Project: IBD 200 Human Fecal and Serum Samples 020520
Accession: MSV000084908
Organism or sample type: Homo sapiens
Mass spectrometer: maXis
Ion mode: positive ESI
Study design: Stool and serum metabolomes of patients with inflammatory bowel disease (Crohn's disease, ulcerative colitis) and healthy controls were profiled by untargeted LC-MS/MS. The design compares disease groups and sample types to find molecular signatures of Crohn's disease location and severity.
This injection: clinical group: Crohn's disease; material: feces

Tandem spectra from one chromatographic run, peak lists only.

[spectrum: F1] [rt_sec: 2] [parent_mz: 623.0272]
331.9539 6
351.9599 6
353.9576 5
393.9689 12
413.9770 8
415.9731 11
455.9879 16
475.9938 15
477.9893 31
478.9904 5
540.0052 88
541.0059 9
558.0178 27
623.0312 100
END

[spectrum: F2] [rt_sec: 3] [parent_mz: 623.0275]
331.9554 7
351.9619 6
393.9723 13
413.9782 10
415.9716 10
455.9876 16
457.9852 5
475.9933 15
477.9903 32
540.0062 83
541.0102 9
558.0161 26
559.0195 4
623.0314 100
END

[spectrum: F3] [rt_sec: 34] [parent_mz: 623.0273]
331.9547 7
351.9588 5
393.9706 14
413.9781 10
415.9720 14
455.9873 15
457.9828 4
475.9944 18
477.9901 31
478.9920 4
540.0067 86
541.0106 12
558.0166 29
623.0320 100
END

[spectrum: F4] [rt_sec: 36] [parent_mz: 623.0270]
289.9435 4
331.9557 7
351.9601 5
393.9705 12
413.9762 8
415.9725 11
455.9899 15
457.9848 3
475.9941 15
477.9892 29
540.0056 75
541.0078 9
558.0164 23
623.0320 100
END

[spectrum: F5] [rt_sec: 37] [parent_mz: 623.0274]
331.9557 6
351.9600 4
393.9727 16
413.9792 8
415.9735 10
455.9869 14
457.9832 4
475.9926 16
477.9906 28
540.0060 81
541.0084 11
558.0170 22
623.0320 100
END

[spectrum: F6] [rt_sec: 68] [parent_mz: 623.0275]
289.9442 4
331.9533 8
351.9592 4
393.9697 12
413.9794 8
415.9737 8
455.9870 14
457.9838 4
475.9942 15
477.9899 29
540.0071 77
541.0084 9
558.0179 24
623.0316 100
END

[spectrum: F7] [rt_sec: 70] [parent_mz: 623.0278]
289.9445 5
331.9559 7
351.9637 5
393.9710 17
413.9768 9
415.9741 10
455.9870 19
457.9854 5
475.9939 16
477.9890 32
540.0068 83
541.0069 9
558.0185 25
623.0323 100
END

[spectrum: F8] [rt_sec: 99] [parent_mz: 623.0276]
289.9414 5
331.9535 6
351.9596 5
393.9717 15
413.9745 9
415.9734 10
455.9861 15
457.9803 4
475.9936 12
477.9896 33
540.0066 78
541.0102 11
558.0173 26
623.0316 100
END

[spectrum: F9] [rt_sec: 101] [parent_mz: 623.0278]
289.9440 5
331.9540 6
351.9611 6
353.9553 6
393.9709 14
413.9763 9
415.9750 11
455.9882 13
475.9930 17
477.9886 32
540.0063 91
541.0071 11
558.0170 25
623.0321 100
END

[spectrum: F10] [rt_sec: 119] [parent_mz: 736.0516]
115.0361 12
131.0006 8
435.1934 4
622.0266 18
644.0079 100
645.0116 5
END

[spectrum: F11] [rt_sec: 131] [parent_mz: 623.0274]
331.9539 6
351.9600 7
393.9737 14
413.9784 9
415.9751 10
455.9865 11
457.9817 6
475.9937 13
477.9901 29
540.0067 81
541.0101 11
558.0156 27
559.0197 4
623.0316 100
END

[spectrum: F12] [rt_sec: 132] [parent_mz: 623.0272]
289.9419 4
331.9544 7
351.9584 5
393.9716 15
413.9774 11
415.9716 9
455.9892 13
457.9827 4
475.9951 22
477.9900 30
540.0066 87
541.0081 13
558.0159 28
623.0320 100
END

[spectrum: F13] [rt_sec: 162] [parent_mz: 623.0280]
289.9432 4
331.9540 7
333.9547 4
393.9718 12
413.9755 9
415.9729 9
455.9882 12
457.9778 6
475.9936 20
477.9888 28
540.0066 82
541.0091 8
558.0157 24
623.0324 100
END

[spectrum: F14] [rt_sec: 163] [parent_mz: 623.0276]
125.9909 5
289.9433 6
331.9534 9
351.9574 5
393.9714 15
413.9762 9
415.9730 9
455.9860 13
475.9954 15
477.9885 28
540.0059 86
541.0074 9
558.0168 27
623.0311 100
END

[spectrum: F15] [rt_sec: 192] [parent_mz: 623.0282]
331.9529 6
351.9598 5
393.9682 12
395.9697 4
413.9770 10
415.9733 11
455.9873 15
475.9944 12
477.9895 33
540.0063 79
541.0070 10
558.0169 23
623.0312 100
END

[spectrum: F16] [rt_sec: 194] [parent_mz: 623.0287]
289.9455 5
331.9544 7
351.9620 7
393.9716 15
413.9770 10
415.9730 11
455.9899 14
457.9796 5
475.9952 18
477.9893 31
540.0058 82
541.0105 11
558.0166 28
623.0326 100
END

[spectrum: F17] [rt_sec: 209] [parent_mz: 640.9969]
213.1196 39
392.1725 33
562.2202 32
570.9197 31
602.0149 100
603.0397 34
622.0195 47
END

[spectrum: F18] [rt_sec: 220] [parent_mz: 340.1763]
180.0988 21
284.9278 13
315.6597 13
337.6724 44
338.1227 13
338.1771 16
340.1781 100
END

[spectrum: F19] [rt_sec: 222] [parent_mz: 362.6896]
173.1284 13
225.1335 12
270.9232 11
282.1546 11
318.9155 15
320.8973 13
360.1781 15
360.2298 12
361.1413 15
362.6923 100
END

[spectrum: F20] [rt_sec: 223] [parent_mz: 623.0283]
289.9447 5
331.9555 7
353.9557 4
393.9723 16
413.9756 11
415.9741 12
455.9877 12
457.9830 4
475.9925 18
477.9876 28
540.0061 79
541.0061 9
558.0162 21
623.0319 100
END

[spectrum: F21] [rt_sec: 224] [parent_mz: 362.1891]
180.1011 6
189.0545 8
338.9080 7
359.6846 10
360.1804 7
362.1917 100
END

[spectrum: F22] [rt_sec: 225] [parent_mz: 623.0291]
269.9383 4
331.9550 7
351.9610 4
393.9699 15
413.9765 7
415.9750 8
455.9871 12
457.9823 5
475.9942 14
477.9890 31
540.0056 73
541.0084 11
558.0175 26
623.0312 100
END

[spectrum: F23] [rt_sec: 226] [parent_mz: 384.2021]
138.0901 2
173.0800 2
180.1014 2
295.1930 2
313.9955 2
371.4532 2
381.1386 2
381.6964 8
382.1933 2
384.2054 100
END

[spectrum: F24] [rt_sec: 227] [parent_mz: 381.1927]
86.0968 16
89.0584 9
115.9585 14
133.0812 9
164.0693 14
219.1679 9
220.1483 11
226.0447 20
228.0244 13
349.1153 10
381.1942 100
END

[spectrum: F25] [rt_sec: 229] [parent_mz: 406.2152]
137.1020 1
180.1056 2
381.6974 3
403.2067 5
403.7074 4
404.2308 2
406.2171 100
END

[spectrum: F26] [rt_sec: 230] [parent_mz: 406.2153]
84.9586 4
121.0847 6
130.9992 4
133.0913 6
149.0154 5
164.0733 11
240.1111 4
339.0688 4
403.2104 5
403.7096 17
404.7151 4
406.2170 100
END

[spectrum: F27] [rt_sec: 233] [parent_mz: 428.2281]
133.0871 7
180.1107 6
185.1247 5
235.1077 5
302.1126 5
304.1308 5
360.9752 7
374.8832 5
425.2069 5
425.7213 10
428.2283 100
END

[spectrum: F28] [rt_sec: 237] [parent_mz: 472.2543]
70.0645 6
120.0816 5
124.0780 3
133.0872 3
219.1530 3
229.1545 27
287.1381 3
300.9230 3
373.2133 3
469.2406 4
469.7556 4
470.2439 4
470.3267 3
472.2568 100
END

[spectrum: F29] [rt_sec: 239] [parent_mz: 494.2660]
166.0900 8
180.1000 5
206.0813 11
207.0863 9
270.9561 4
303.1575 3
350.0288 4
352.1370 8
353.1432 5
424.8944 3
491.2574 6
491.7607 4
494.2679 100
END

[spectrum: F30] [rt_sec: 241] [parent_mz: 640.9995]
301.1512 24
361.1405 30
515.2192 24
602.0246 100
639.2882 30
END

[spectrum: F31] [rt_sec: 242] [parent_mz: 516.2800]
89.0650 5
180.1010 7
303.1652 5
345.1438 5
516.2826 100
END

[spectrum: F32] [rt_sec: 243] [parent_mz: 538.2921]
89.0598 4
180.1070 4
467.9487 4
535.2894 5
535.7922 3
536.2997 4
538.2970 100
END

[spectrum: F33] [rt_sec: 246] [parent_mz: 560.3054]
180.1088 3
207.0878 3
228.9715 3
303.1754 3
343.1695 7
558.2930 3
560.3103 100
END

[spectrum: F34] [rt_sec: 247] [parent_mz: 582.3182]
301.1661 3
385.0997 3
502.3007 3
558.0234 3
579.3079 9
579.8190 5
582.3220 100
END

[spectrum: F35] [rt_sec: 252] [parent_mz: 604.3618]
124.0825 6
133.0821 7
177.1129 6
358.1539 10
359.1598 70
463.1757 5
464.2247 22
465.2218 15
482.2283 100
483.2362 32
484.2473 8
587.2834 6
589.2994 39
590.3065 13
END

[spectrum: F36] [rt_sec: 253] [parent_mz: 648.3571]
130.0872 3
133.0844 3
166.0907 10
275.1738 3
328.7600 3
587.0068 3
645.0084 7
645.8589 3
648.3582 100
END

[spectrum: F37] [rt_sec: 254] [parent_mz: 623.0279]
331.9554 6
351.9619 5
393.9699 10
413.9781 6
415.9735 14
455.9884 14
457.9819 5
475.9950 11
477.9888 28
540.0054 82
541.0052 9
558.0172 26
559.0258 4
623.0326 100
END

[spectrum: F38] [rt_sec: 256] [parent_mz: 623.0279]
180.1023 5
289.9455 4
331.9507 6
351.9603 6
393.9736 11
413.9769 8
415.9753 10
455.9868 15
475.9951 14
477.9902 32
540.0070 79
541.0095 9
558.0166 23
623.0321 100
END

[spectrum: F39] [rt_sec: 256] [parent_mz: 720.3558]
375.8416 3
419.1801 3
472.2095 89
473.2115 24
474.2205 3
488.2090 4
595.2863 6
596.2804 17
597.2812 4
597.3105 4
720.3601 100
END

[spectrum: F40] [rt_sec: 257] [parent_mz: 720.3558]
90.9789 3
180.1047 4
263.1427 2
301.1532 2
303.1740 2
472.2077 100
473.2083 36
474.2171 6
574.9666 2
595.2703 7
596.2889 7
597.2885 3
622.0353 4
720.3630 62
END

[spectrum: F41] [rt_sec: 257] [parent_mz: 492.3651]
128.0707 20
140.1086 5
281.2299 10
299.2307 4
338.1226 11
339.1346 7
474.3578 100
475.3637 46
476.3697 6
END

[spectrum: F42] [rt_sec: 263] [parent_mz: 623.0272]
373.1761 79
374.1791 19
393.9744 13
415.9710 10
455.9870 12
464.2177 20
465.2264 45
466.2294 12
475.9952 16
477.9899 28
540.0068 76
558.0172 24
589.3019 12
623.0330 100
END

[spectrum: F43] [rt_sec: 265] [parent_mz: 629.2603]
343.1654 60
344.1675 12
381.1146 27
382.1147 10
399.1209 62
400.1296 30
505.1890 18
506.1973 100
507.1993 28
524.2079 20
591.3158 26
592.3217 14
622.0283 23
629.2640 91
END

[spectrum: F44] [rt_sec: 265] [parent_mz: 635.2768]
343.1658 33
345.1496 22
365.1500 10
387.1302 100
388.1323 26
389.1433 13
468.2225 9
512.2125 61
513.2168 19
591.3138 26
592.3129 12
613.2964 16
629.2660 11
635.2813 81
END

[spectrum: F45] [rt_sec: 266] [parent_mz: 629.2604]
343.1667 62
344.1742 10
365.1460 10
381.1112 42
399.1223 63
400.1270 17
505.1887 9
506.1967 74
507.1967 27
524.2047 35
591.3176 30
592.3168 10
622.0310 21
629.2660 100
END

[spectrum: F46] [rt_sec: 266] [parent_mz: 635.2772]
343.1654 47
344.1634 11
345.1469 15
365.1462 13
387.1297 100
388.1351 26
389.1420 17
468.2258 12
512.2142 67
513.2175 20
591.3044 21
592.3103 8
613.2974 12
635.2819 71
END

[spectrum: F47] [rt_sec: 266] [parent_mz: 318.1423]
79.0582 6
96.0824 7
110.0598 27
124.0761 100
125.0829 87
126.0909 65
235.1033 7
237.0520 6
246.1022 7
255.1129 10
256.1210 7
307.1265 13
307.1577 7
315.1084 15
END

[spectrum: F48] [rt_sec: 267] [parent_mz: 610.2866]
325.1548 17
343.1672 38
344.1823 9
365.1491 69
366.1496 17
467.2415 8
489.2228 18
490.2316 66
491.2389 10
506.1964 11
569.3076 23
591.3199 100
592.3209 35
593.3220 15
END

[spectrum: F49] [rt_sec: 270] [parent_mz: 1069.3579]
430.3309 100
431.3368 20
432.3374 5
448.3405 19
449.3454 9
644.0065 10
END

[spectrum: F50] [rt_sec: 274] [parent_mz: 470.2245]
125.0828 4
164.0713 4
166.0886 5
180.1042 10
215.0592 4
281.1227 4
284.1440 4
300.1494 5
327.1184 4
344.1712 4
345.1442 100
346.1564 16
347.1567 5
353.8091 4
END

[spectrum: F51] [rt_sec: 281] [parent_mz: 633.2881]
180.1027 9
190.0535 8
202.0863 14
204.0651 13
273.1612 9
299.1424 21
325.1464 15
329.1471 100
330.1436 9
343.1315 8
450.2115 12
478.2039 10
492.2120 10
631.3084 8
END

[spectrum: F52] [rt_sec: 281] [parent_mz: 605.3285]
124.0751 9
180.1022 100
301.1534 10
303.1688 64
304.1694 5
357.1810 100
358.1856 42
359.1876 7
464.2191 6
480.2542 9
481.2517 8
482.2561 7
484.2444 10
605.3340 23
END

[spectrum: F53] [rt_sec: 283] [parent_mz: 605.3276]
124.0757 9
164.0711 3
180.1026 100
181.1062 5
303.1701 62
304.1723 6
317.1466 5
357.1811 65
358.1820 11
480.2098 4
480.2496 5
481.2573 4
484.2358 4
605.3308 15
END

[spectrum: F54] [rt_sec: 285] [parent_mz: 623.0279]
289.9457 5
331.9557 6
351.9605 7
393.9722 11
413.9787 7
415.9743 9
455.9864 11
457.9823 4
475.9942 15
477.9895 28
540.0064 76
541.0085 10
558.0173 23
623.0305 100
END

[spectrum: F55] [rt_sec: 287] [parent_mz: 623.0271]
133.0860 9
289.9410 5
331.9519 5
393.9707 11
413.9749 7
415.9716 9
455.9879 14
457.9832 5
475.9946 14
477.9896 28
540.0054 81
541.0085 7
558.0181 23
623.0312 100
END

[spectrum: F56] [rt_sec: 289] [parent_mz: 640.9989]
87.0454 48
89.0591 48
102.0657 100
124.0836 51
133.0876 69
166.0884 48
177.1124 67
301.1588 46
303.1706 40
333.1769 51
430.1970 39
517.2162 41
622.0167 40
639.3070 84
END

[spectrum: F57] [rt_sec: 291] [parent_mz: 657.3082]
124.0746 13
180.1029 100
181.1040 16
208.0989 10
280.1159 9
303.1713 66
304.1768 13
308.1115 57
309.1149 11
414.2076 27
472.2049 29
514.2177 15
532.2308 28
533.2234 11
END

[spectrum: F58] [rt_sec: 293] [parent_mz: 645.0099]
89.0605 43
102.0667 23
117.0899 29
124.0803 47
133.0861 100
144.0790 23
146.0947 36
166.0860 20
177.1117 35
188.1022 29
221.1410 47
232.1261 16
303.1718 23
645.0126 65
END

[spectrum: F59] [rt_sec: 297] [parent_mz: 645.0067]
206.0919 33
228.9691 30
246.9825 59
303.1691 50
432.1818 25
450.2019 28
490.1984 32
522.2296 45
615.2834 100
616.2777 26
622.0275 29
642.3096 27
643.3058 29
645.0016 73
END

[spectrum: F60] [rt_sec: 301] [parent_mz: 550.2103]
133.0953 11
289.2149 10
409.0492 10
411.2203 44
413.2430 13
429.2366 36
430.2361 23
447.2415 83
448.2447 26
509.1885 53
510.1936 18
527.2015 100
528.1998 31
545.2043 37
END

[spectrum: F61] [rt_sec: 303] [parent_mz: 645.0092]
303.1691 38
357.2730 57
398.0501 35
427.9561 33
466.0167 34
512.2311 35
517.2279 31
540.9800 31
613.2756 44
645.0189 100
END

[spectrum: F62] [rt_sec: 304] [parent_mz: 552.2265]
395.2262 77
396.2289 37
413.2362 100
414.2405 39
429.2312 11
431.2472 46
432.2475 13
447.2422 16
448.2499 10
493.1924 62
494.1950 28
495.1972 12
511.2034 59
549.4018 12
END

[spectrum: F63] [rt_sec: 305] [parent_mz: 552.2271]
395.2260 77
396.2282 27
411.2148 13
413.2350 100
414.2393 32
431.2466 23
493.1949 79
494.1953 26
495.1823 10
511.2064 59
512.2047 18
513.2109 9
527.2001 14
529.2051 8
END

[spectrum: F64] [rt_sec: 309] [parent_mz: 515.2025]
142.9400 44
144.9361 4
338.0475 3
389.1693 3
395.2548 100
396.2602 32
397.2675 4
417.2393 11
435.2503 8
436.2482 3
439.2126 3
515.2004 4
END

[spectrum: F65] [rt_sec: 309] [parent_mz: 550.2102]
411.2205 36
412.2248 16
413.2341 9
429.2329 24
430.2344 9
447.2434 100
448.2427 33
509.1878 32
510.1945 13
527.1973 90
528.1996 21
529.2059 9
545.2117 34
546.2111 10
END

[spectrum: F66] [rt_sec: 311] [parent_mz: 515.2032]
142.9403 100
162.1141 21
187.1550 5
368.2589 5
391.8706 5
395.2543 74
396.2571 34
417.2410 10
435.2445 12
515.1979 10
END

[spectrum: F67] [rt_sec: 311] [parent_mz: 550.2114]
393.2114 23
394.2086 13
411.2173 28
412.2155 11
413.2380 10
429.2314 18
447.2422 87
448.2471 17
509.1848 44
510.1943 13
527.2003 100
528.2083 24
529.2051 15
545.2077 19
END

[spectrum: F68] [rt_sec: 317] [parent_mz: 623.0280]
289.9467 5
331.9530 6
351.9601 6
393.9704 18
413.9784 11
415.9726 10
455.9872 16
457.9865 5
475.9933 16
477.9889 31
540.0062 81
541.0123 10
558.0170 29
623.0312 100
END

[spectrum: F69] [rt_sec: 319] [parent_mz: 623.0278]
289.9460 5
331.9547 6
351.9588 5
393.9706 14
413.9783 8
415.9736 11
455.9876 14
457.9861 5
475.9926 14
477.9898 29
540.0070 84
541.0104 10
558.0172 23
623.0317 100
END

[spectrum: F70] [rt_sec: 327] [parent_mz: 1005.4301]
262.8923 6
357.2790 14
398.2881 3
517.2161 3
533.1906 4
631.1536 100
632.1575 25
633.1508 10
634.1547 4
637.1703 13
649.1608 3
650.1661 3
651.1819 3
1005.4250 19
END

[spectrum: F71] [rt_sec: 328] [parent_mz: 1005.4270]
262.8887 6
357.2814 9
358.2788 6
397.2774 4
529.2278 3
631.1525 100
632.1580 30
633.1575 15
635.1446 6
637.1630 5
649.1644 4
650.1595 4
887.4756 4
1005.4383 12
END

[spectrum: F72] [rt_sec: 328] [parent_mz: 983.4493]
319.0903 7
357.2806 16
397.2699 26
511.2095 5
517.2236 38
529.2120 11
531.2153 6
535.2200 7
885.4827 100
886.4967 84
887.4844 25
888.4882 6
909.5078 12
967.4863 5
END

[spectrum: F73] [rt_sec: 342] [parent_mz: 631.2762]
180.1034 10
329.1170 57
341.1177 11
347.1274 64
348.1363 17
359.1293 8
365.1356 75
377.1391 24
452.1861 21
506.1956 19
507.2055 16
508.2114 41
509.2126 13
631.2812 100
END

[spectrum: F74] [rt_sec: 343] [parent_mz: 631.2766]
180.1018 26
303.1700 16
329.1180 54
330.1217 9
347.1295 86
348.1299 15
359.1247 14
365.1390 75
366.1411 15
452.1884 18
506.1960 26
508.2104 49
509.2155 16
631.2805 100
END

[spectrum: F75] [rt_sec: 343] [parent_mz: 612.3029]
180.1006 13
202.0845 12
303.1706 48
304.1741 6
313.1528 100
314.1638 5
325.1522 78
326.1577 10
365.1375 5
468.2522 6
469.2566 4
490.2369 11
508.2099 4
509.2209 3
END

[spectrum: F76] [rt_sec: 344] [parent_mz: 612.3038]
146.0562 3
180.1030 4
202.0828 16
281.1642 3
303.1682 13
304.1738 4
313.1528 100
314.1542 11
325.1541 46
326.1570 6
468.2449 4
490.2284 10
493.1930 7
511.2094 5
END

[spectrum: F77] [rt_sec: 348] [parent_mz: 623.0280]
331.9552 8
351.9590 6
353.9557 4
393.9699 14
413.9770 6
415.9729 11
455.9883 12
475.9926 17
477.9883 29
478.9832 4
540.0056 85
541.0126 9
558.0158 29
623.0314 100
END

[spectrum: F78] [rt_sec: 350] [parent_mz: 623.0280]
331.9539 8
351.9606 6
393.9724 16
413.9810 9
415.9739 9
455.9884 14
475.9948 19
477.9922 31
478.9847 4
540.0063 88
541.0084 11
558.0172 28
559.0201 4
623.0319 100
END

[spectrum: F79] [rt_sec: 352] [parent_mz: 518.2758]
395.2229 26
396.2289 12
413.2373 91
414.2374 20
431.2451 100
432.2493 23
433.2525 7
449.2572 67
450.2671 14
451.2647 7
465.2539 14
466.2649 5
467.2731 11
477.2552 6
END

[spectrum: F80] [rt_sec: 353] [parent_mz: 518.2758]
395.2235 21
396.2289 5
413.2371 64
414.2382 19
431.2466 100
432.2511 24
433.2513 7
449.2570 70
450.2622 20
467.2697 44
468.2737 13
477.2512 6
495.2606 12
496.2709 7
END

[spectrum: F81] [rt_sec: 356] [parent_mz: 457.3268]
357.2800 4
382.8656 4
411.2193 6
413.2658 100
414.2708 41
415.2771 10
418.2338 4
435.2395 5
437.2561 4
447.2356 5
457.3258 16
END

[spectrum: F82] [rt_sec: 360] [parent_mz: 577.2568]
323.0494 7
349.0661 7
397.2383 42
415.2514 54
416.2570 15
433.2619 25
434.2634 8
451.2711 9
495.2096 100
496.2152 22
497.2142 15
513.2183 96
514.2199 18
531.2236 8
END

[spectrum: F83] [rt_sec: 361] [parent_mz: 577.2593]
397.2397 45
398.2434 10
415.2527 64
416.2568 18
433.2612 22
434.2610 9
451.2676 6
495.2080 88
496.2115 22
497.2143 8
513.2181 100
514.2219 35
515.2155 11
531.2286 9
END

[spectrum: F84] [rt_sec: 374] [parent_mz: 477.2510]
395.2253 28
396.2342 9
401.2370 10
413.2348 57
414.2444 18
415.2843 10
419.2545 9
431.2482 81
432.2520 29
437.2652 9
438.2797 8
449.2572 100
450.2657 13
467.2722 36
END

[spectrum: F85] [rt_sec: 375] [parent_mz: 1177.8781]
339.2693 2
357.2797 70
358.2829 19
359.2867 3
375.2899 36
376.2939 9
393.3009 7
767.5836 10
768.5869 5
785.5934 100
786.5967 51
787.6009 14
788.6052 2
END

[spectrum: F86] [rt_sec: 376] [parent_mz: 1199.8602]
415.2825 80
416.2862 21
417.2896 3
433.2926 11
434.2969 2
608.4206 3
608.9211 2
807.5750 100
808.5787 52
809.5820 14
810.5817 3
END

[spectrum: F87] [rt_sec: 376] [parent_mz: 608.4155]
339.2696 5
357.2795 100
358.2825 26
403.2676 6
412.2733 10
412.7743 5
421.2800 6
431.2466 4
449.2595 5
450.2621 3
467.2673 5
599.4117 3
599.9149 3
608.4164 12
END

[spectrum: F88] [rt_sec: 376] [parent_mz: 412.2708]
109.1016 4
147.1165 8
195.1377 5
201.1648 4
215.1820 4
221.1544 4
243.2101 5
247.1676 9
261.1852 4
275.2014 5
339.2679 8
357.2794 100
358.2841 25
395.2256 6
END

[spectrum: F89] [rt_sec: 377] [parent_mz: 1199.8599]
415.2830 91
416.2857 21
417.2897 3
433.2919 12
434.2959 3
807.5745 100
808.5786 56
809.5823 14
810.5832 3
END

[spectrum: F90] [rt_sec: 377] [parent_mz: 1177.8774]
357.2793 88
358.2823 22
359.2834 6
375.2900 45
376.2950 10
377.2964 2
393.3009 8
767.5828 9
768.5840 5
785.5931 100
786.5959 49
787.6010 15
788.6125 3
END

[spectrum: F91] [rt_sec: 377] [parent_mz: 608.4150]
275.1998 4
339.2704 4
357.2793 100
358.2836 26
403.2704 4
412.2757 11
412.7784 7
421.2808 3
421.7774 3
431.2383 5
449.2579 10
467.2639 7
599.9115 4
608.4218 13
END
